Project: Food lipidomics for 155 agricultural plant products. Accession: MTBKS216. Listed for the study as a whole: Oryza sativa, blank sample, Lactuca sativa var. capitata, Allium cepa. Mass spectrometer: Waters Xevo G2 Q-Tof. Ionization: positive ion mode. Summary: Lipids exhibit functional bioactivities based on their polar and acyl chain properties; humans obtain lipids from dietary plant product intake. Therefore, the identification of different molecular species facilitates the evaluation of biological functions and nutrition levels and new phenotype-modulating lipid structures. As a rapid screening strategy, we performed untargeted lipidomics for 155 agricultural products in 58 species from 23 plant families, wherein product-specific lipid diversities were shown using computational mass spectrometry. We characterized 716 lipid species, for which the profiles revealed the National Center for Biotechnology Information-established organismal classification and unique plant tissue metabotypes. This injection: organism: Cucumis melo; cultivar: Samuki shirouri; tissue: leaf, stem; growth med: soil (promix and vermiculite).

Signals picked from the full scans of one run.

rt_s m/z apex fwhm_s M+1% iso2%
112 804.520 3.4e2 2 - -
112 147.931 9.2e2 2 - -
112 744.498 4.6e2 1 - -
112 1022.077 4.1e2 3 78 -
112 111.091 5.0e2 2 - -
112 229.234 3.8e2 2 - -
112 756.495 3.5e2 3 - -
113 602.432 1.1e3 2 - -
113 424.361 4.6e2 4 - -
113 872.524 4.3e2 2 - -
113 301.215 3.9e2 6 - -
113 149.028 5.6e2 3 - -
113 754.455 4.4e2 4 - -
113 619.428 9.7e2 2 - -
113 562.381 4.0e2 2 - -
113 784.498 3.3e2 1 - -
113 188.961 8.8e2 7 - -
113 255.238 4.3e2 2 - -
113 424.369 3.9e2 3 - -
114 602.450 5.7e2 2 - -
114 783.512 5.3e2 4 - -
114 615.260 7.0e2 3 - -
114 585.420 6.5e2 4 48 -
114 543.360 5.4e2 2 - -
114 199.173 4.1e2 4 - -
114 765.445 3.8e2 3 - -
114 1026.832 3.3e2 2 - -
114 619.421 9.2e2 2 - -
114 616.240 6.1e2 4 - -
114 755.481 3.4e2 5 - -
114 149.021 5.8e2 2 - -
114 543.371 5.1e2 3 42 -
114 764.453 3.5e2 3 - -
115 764.433 8.6e2 2 - -
115 615.245 1.3e3 3 - -
115 615.406 8.5e2 5 - -
115 600.417 7.8e2 5 - -
115 754.484 7.4e2 3 - -
115 781.487 5.0e2 2 - -
115 633.407 4.7e2 9 - -
115 802.501 3.5e2 4 - -
116 775.508 3.9e2 2 - -
117 616.406 8.0e2 3 - -
117 380.334 4.3e2 2 - -
117 363.319 4.0e2 2 - -
117 774.495 1.1e3 4 - -
117 522.352 7.3e2 4 - -
117 1002.611 4.8e2 4 - -
117 375.261 4.9e2 2 - -
117 779.458 5.8e2 4 57 -
117 583.406 5.6e2 6 - -
117 190.955 3.9e2 2 - -
117 1019.589 3.8e2 4 - -
117 319.290 3.5e2 2 - -
118 335.258 1.3e3 4 - -
118 802.491 5.3e2 2 - -
118 393.285 5.1e2 1 - -
118 391.281 4.4e2 4 - -
118 790.501 3.5e2 5 - -
118 601.419 1.6e3 4 - -
118 746.425 8.8e2 2 - -
118 170.133 7.3e2 5 - -
118 803.505 4.6e2 2 - -
118 786.506 3.7e2 5 69 -
118 602.434 1.0e3 5 - -
118 149.932 8.7e2 21 - -
118 169.134 7.7e2 2 - -
118 690.501 4.3e2 2 - -
119 1037.826 9.2e2 3 - -
119 676.454 4.4e2 3 57 -
119 1037.580 1.1e3 3 - -
119 171.156 5.9e2 2 - -
119 114.093 3.4e2 7 - -
119 170.125 3.4e2 4 - -
119 703.457 3.7e2 6 - -
120 1376.763 1.6e3 3 329 -
120 1034.839 4.9e2 4 - -
120 227.202 4.4e2 3 - -
120 1036.555 4.2e2 4 177 -
120 181.123 4.1e2 6 - -
121 384.311 1.6e3 4 - -
121 1037.075 1.0e3 4 40 -
121 1088.543 8.2e2 3 - -
121 1036.824 7.7e2 4 143 -
121 1088.879 7.3e2 4 24 -
121 336.257 7.0e2 4 - -
121 297.214 5.3e2 3 - -
121 149.021 4.1e2 5 - -
121 1082.895 6.7e2 6 - -
122 171.151 6.8e2 9 - -
122 633.404 6.5e2 3 - -
122 199.167 6.3e2 2 - -
122 392.281 4.2e2 5 - -
122 523.360 3.8e2 2 - -
122 754.463 3.6e2 2 - -
122 1022.822 1.3e3 5 80 -
122 702.464 1.2e3 6 - -
122 255.231 3.7e2 4 - -
123 691.410 6.3e2 4 - -
123 786.491 4.5e2 3 - -
123 190.960 6.5e2 9 - -
123 616.417 6.4e2 3 - -
123 170.129 7.1e2 4 - -
123 1363.101 3.3e2 4 - -
124 742.461 7.9e2 2 - -
124 617.415 7.2e2 3 - -
124 660.425 5.5e2 4 - -
124 674.427 3.5e2 4 - -
124 149.025 5.6e2 15 - -
124 893.468 4.4e2 4 - -
124 1363.430 3.8e2 3 - -
125 691.422 7.6e2 4 - -
125 585.422 6.6e2 8 - -
125 600.418 1.1e3 5 - -
125 171.144 9.8e2 1 - -
125 718.474 8.5e2 3 - -
125 692.437 7.3e2 3 - -
125 888.503 4.4e2 2 - -
125 522.365 5.8e2 2 - -
125 599.407 4.5e2 11 - -
126 889.523 9.0e2 2 - -
126 522.347 4.7e2 2 - -
126 812.513 1.0e3 6 77 -
126 169.134 6.0e2 7 - -
126 674.442 5.5e2 4 - -
126 1026.330 3.5e2 3 - -
126 888.531 9.2e2 5 - -
126 603.429 7.1e2 10 - -
126 170.130 7.0e2 4 - -
126 719.468 4.8e2 6 - -
126 688.497 4.0e2 13 - -
126 754.472 5.4e2 5 - -
126 610.207 3.5e2 2 - -
127 583.412 8.2e2 2 - -
127 1035.079 7.6e2 4 - -
127 259.200 6.8e2 3 - -
127 242.248 5.5e2 3 - -
127 793.461 5.8e2 5 - -
127 1032.837 5.5e2 6 - -
127 712.471 4.0e2 4 - -
128 700.460 1.1e3 9 - -
128 1034.558 5.4e2 4 - -
128 1034.825 5.2e2 4 - -
128 794.475 4.0e2 4 - -
128 804.504 3.8e2 5 - -
128 255.234 3.6e2 6 - -
130 845.508 1.0e3 6 82 -
130 1032.593 5.5e2 5 - -
130 169.125 3.5e2 4 - -
130 813.532 3.4e2 5 - -
130 1032.562 1.3e3 4 119 -
130 787.496 1.2e3 3 - -
130 822.531 1.2e3 5 - -
130 862.495 1.1e3 5 - -
130 610.450 1.0e3 2 - -
130 824.537 9.1e2 4 - -
130 633.425 7.5e2 5 54 -
130 199.166 7.1e2 8 - -
130 775.415 5.9e2 4 - -
130 770.475 4.4e2 7 - -
130 820.524 4.0e2 7 - -
131 1195.636 1.3e3 2 - -
131 1077.877 1.2e3 4 - -
131 625.440 9.9e2 4 - -
131 312.365 7.7e2 7 - -
131 184.074 7.6e2 5 - -
131 827.498 7.4e2 3 - -
131 527.370 6.3e2 5 - -
131 1131.760 6.2e2 2 - -
131 352.318 5.8e2 4 - -
131 633.404 5.3e2 7 - -
131 513.344 4.0e2 4 - -
131 584.411 3.4e2 4 - -
131 393.281 3.3e2 7 - -
132 861.492 1.3e3 3 - -
132 633.416 6.9e2 5 58 -
132 495.303 4.2e2 2 - -
132 827.478 3.9e2 5 - -
132 588.362 1.4e3 6 - -
132 712.452 1.3e3 5 - -
132 512.332 1.1e3 4 - -
132 858.563 4.2e2 7 - -
133 190.959 7.8e2 18 - -
133 700.469 6.6e2 5 - -
133 805.527 4.0e2 5 - -
133 515.376 3.6e2 4 - -
134 171.147 7.0e2 7 - -
134 169.132 4.9e2 4 - -
135 704.465 1.0e3 3 - -
135 758.514 7.8e2 4 - -
136 283.263 3.4e2 4 - -
137 812.522 5.8e2 4 - -
137 802.513 3.9e2 12 - -
137 583.417 9.3e2 8 - -
138 814.521 6.2e2 7 49 -
138 650.433 4.0e2 5 - -
138 337.231 3.7e2 4 - -
139 584.424 8.1e2 7 - -
139 170.132 5.5e2 8 - -
139 302.242 3.9e2 5 - -
